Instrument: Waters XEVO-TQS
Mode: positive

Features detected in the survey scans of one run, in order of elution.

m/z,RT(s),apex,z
134.743,112,3.0e6,-
134.679,112,2.6e6,-
84.883,113,3.3e6,-
160.409,113,3.1e6,-
74.322,114,3.3e6,-
149.976,114,3.0e6,-
149.784,114,3.0e6,-
134.615,115,3.8e6,-
129.814,115,3.6e6,-
144.792,115,3.5e6,-
101.716,115,3.2e6,-
128.086,116,3.8e6,-
129.878,116,3.7e6,-
300.580,116,3.7e6,-
133.847,116,2.7e6,-
103.892,117,4.0e6,-
88.083,117,3.9e6,-
145.048,117,3.7e6,-
104.020,117,3.3e6,-
96.340,117,3.0e6,-
141.143,117,2.9e6,-
162.265,118,2.9e6,-
129.942,118,2.8e6,-
133.975,118,2.6e6,-
193.243,119,3.6e6,-
111.317,119,3.5e6,-
127.638,119,3.4e6,-
110.485,119,3.4e6,-
193.691,119,3.2e6,-
150.168,119,3.2e6,-
142.295,119,3.0e6,-
104.084,119,2.8e6,-
96.404,120,3.5e6,-
191.323,120,3.5e6,-
88.019,120,3.4e6,-
115.861,120,3.1e6,-
144.792,121,3.4e6,-
121.366,121,3.1e6,-
199.068,122,3.2e6,-
282.595,122,3.2e6,-
300.516,122,3.0e6,-
183.451,123,3.8e6,-
87.955,123,3.2e6,-
115.989,123,2.9e6,-
141.015,123,2.5e6,-
115.925,124,4.0e6,-
58.449,124,3.9e6,-
282.915,124,3.7e6,-
115.733,124,3.6e6,-
87.379,124,3.2e6,-
118.934,124,3.0e6,-
130.070,125,3.6e6,-
149.592,125,3.2e6,-
115.797,125,3.2e6,-
282.851,126,3.8e6,-
135.063,126,3.5e6,-
142.487,127,3.2e6,-
144.664,127,3.1e6,-
198.876,127,2.8e6,-
141.143,127,2.4e6,-
95.380,128,3.4e6,-
124.118,128,3.3e6,-
124.886,128,2.5e6,-
194.972,129,3.1e6,-
199.452,130,4.0e6,-
194.908,130,3.5e6,-
124.054,130,3.3e6,-
100.116,130,3.1e6,-
84.819,130,3.1e6,-
195.036,131,3.6e6,-
116.117,131,3.5e6,-
117.589,131,3.2e6,-
127.830,132,3.6e6,-
198.940,133,3.8e6,-
87.827,133,3.6e6,-
87.891,133,3.0e6,-
87.763,133,3.0e6,-
133.655,133,2.9e6,-
101.972,133,2.5e6,-
130.134,133,2.5e6,-
161.497,134,3.8e6,-
143.832,134,3.3e6,-
145.176,134,3.3e6,-
133.847,135,3.3e6,-
144.024,135,3.3e6,-
198.876,135,3.2e6,-
123.862,136,3.9e6,-
162.201,136,3.9e6,-
116.053,136,3.2e6,-
97.556,136,3.0e6,-
114.837,136,3.0e6,-
144.920,137,3.5e6,-
128.086,137,3.4e6,-
115.989,137,3.1e6,-
119.126,137,3.0e6,-
129.814,137,2.9e6,-
219.038,138,3.7e6,-
218.590,138,2.6e6,-
102.036,139,2.7e6,-
149.528,139,2.7e6,-
101.908,139,2.6e6,-
159.257,141,3.8e6,-
163.417,141,3.7e6,-
88.019,141,3.6e6,-
226.974,141,3.3e6,-
124.118,141,3.1e6,-
142.615,142,3.8e6,-
202.972,142,3.6e6,-
199.132,142,3.5e6,-
283.043,142,3.3e6,-
98.196,142,3.2e6,-
198.812,142,3.1e6,-
111.317,142,2.8e6,-
60.561,143,3.9e6,-
301.092,143,3.9e6,-
300.516,143,3.8e6,-
123.990,143,3.8e6,-
140.951,143,3.6e6,-
218.782,143,3.4e6,-
123.734,143,2.7e6,-
301.220,143,2.6e6,-
130.006,143,2.6e6,-
103.892,144,3.7e6,-
163.353,144,3.2e6,-
101.844,144,3.1e6,-
202.908,145,3.3e6,-
133.783,145,3.2e6,-
201.500,146,3.5e6,-
134.743,146,3.3e6,-
115.733,146,3.0e6,-
124.182,146,2.8e6,-
124.054,147,3.8e6,-
87.379,147,3.3e6,-
144.600,147,3.2e6,-
149.976,147,3.1e6,-
149.720,147,3.0e6,-
159.641,147,2.7e6,-
161.497,148,3.9e6,-
115.861,148,2.9e6,-
102.100,149,3.4e6,-
60.497,149,3.3e6,-
198.684,149,3.0e6,-
99.284,149,2.9e6,-
101.780,149,2.6e6,-
118.165,150,3.8e6,-
61.201,150,3.8e6,-
141.399,150,3.8e6,-
144.088,150,3.0e6,-
133.655,150,2.8e6,-
97.876,151,3.7e6,-
218.910,151,3.6e6,-
116.053,151,3.6e6,-
300.580,151,3.2e6,-
181.275,151,2.9e6,-
198.812,152,3.2e6,-
134.807,152,3.0e6,-
98.196,152,2.9e6,-
112.789,152,2.6e6,-
149.912,153,3.6e6,-
132.759,153,3.1e6,-
123.542,153,2.9e6,-
115.797,154,3.4e6,-
96.404,154,3.1e6,-
218.846,154,3.1e6,-
104.084,154,2.5e6,-
150.104,155,3.8e6,-
143.063,155,3.6e6,-
97.684,155,3.5e6,-
145.176,155,2.7e6,-
140.823,156,3.6e6,-
118.934,156,2.7e6,-
118.678,157,3.8e6,-
123.606,157,3.0e6,-
162.201,158,3.9e6,-
137.111,158,3.6e6,-
180.378,158,3.5e6,-
144.984,158,3.3e6,-
159.833,158,3.2e6,-
227.038,158,3.0e6,-
133.847,158,3.0e6,-
88.019,158,2.7e6,-
150.040,159,3.5e6,-
136.535,159,3.1e6,-
118.806,160,3.5e6,-
123.798,160,3.4e6,-
164.249,160,3.4e6,-
140.375,160,3.4e6,-
301.156,160,3.0e6,-
130.134,161,4.0e6,-
127.638,161,2.8e6,-
117.845,162,3.9e6,-
149.720,162,3.7e6,-
133.783,162,3.6e6,-
177.306,162,3.5e6,-
199.068,163,3.3e6,-
300.452,163,3.1e6,-
282.723,163,2.8e6,-
116.309,163,2.5e6,-
99.284,164,3.8e6,-
124.118,164,3.4e6,-
